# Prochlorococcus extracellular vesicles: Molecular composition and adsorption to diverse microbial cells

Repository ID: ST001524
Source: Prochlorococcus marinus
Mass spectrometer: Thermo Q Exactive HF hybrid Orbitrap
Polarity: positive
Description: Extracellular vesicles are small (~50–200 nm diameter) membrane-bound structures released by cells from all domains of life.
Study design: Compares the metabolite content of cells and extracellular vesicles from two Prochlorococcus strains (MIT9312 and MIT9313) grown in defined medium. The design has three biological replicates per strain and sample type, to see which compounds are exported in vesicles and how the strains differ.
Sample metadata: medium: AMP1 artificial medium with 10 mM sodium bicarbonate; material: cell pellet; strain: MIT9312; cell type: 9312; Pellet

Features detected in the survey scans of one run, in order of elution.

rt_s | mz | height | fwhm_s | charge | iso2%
689 | 84.045 | 3.7e5 | 11 | - | -
689 | 196.057 | 3.2e5 | 10 | 1 | 18
689 | 295.074 | 1.3e5 | 10 | - | -
689 | 251.099 | 1.2e5 | 9 | - | -
689 | 137.984 | 6.5e4 | 24 | - | -
690 | 171.076 | 4.7e5 | 11 | - | -
690 | 210.072 | 3.2e5 | 10 | - | -
690 | 237.083 | 2.2e5 | 10 | - | -
690 | 269.011 | 2.1e5 | 26 | - | -
690 | 195.023 | 1.4e5 | 10 | - | -
690 | 209.038 | 1.1e5 | 9 | - | -
690 | 199.006 | 9.2e4 | 26 | - | -
690 | 179.997 | 7.6e4 | 18 | - | -
690 | 236.049 | 6.3e4 | 8 | - | -
690 | 396.970 | 5.8e4 | 19 | - | -
690 | 202.040 | 5.7e4 | 25 | - | -
690 | 291.079 | 5.4e4 | 7 | - | -
691 | 528.354 | 6.5e4 | 98 | - | -
691 | 498.951 | 6.4e4 | 16 | - | -
691 | 271.008 | 6.2e4 | 25 | - | -
692 | 226.021 | 1.2e5 | 24 | - | -
692 | 223.987 | 1.1e5 | 20 | - | -
692 | 142.120 | 9.3e4 | 5 | - | -
692 | 88.087 | 9.3e4 | 46 | - | -
692 | 186.944 | 8.8e4 | 18 | - | -
692 | 350.017 | 5.5e4 | 18 | - | -
693 | 227.018 | 1.4e5 | 26 | - | -
693 | 120.973 | 1.1e5 | 19 | - | -
693 | 437.997 | 9.8e4 | 21 | - | -
693 | 189.062 | 9.0e4 | 108 | - | -
693 | 259.008 | 7.2e4 | 19 | - | -
694 | 197.008 | 6.4e5 | 26 | - | -
694 | 200.042 | 3.2e5 | 29 | - | -
694 | 238.988 | 2.0e5 | 18 | - | -
694 | 160.108 | 1.6e5 | 22 | - | -
694 | 140.004 | 7.2e4 | 24 | - | -
694 | 352.981 | 6.9e4 | 18 | - | -
694 | 303.959 | 6.8e4 | 17 | - | -
695 | 239.021 | 6.1e5 | 21 | - | -
695 | 225.021 | 4.7e5 | 24 | - | -
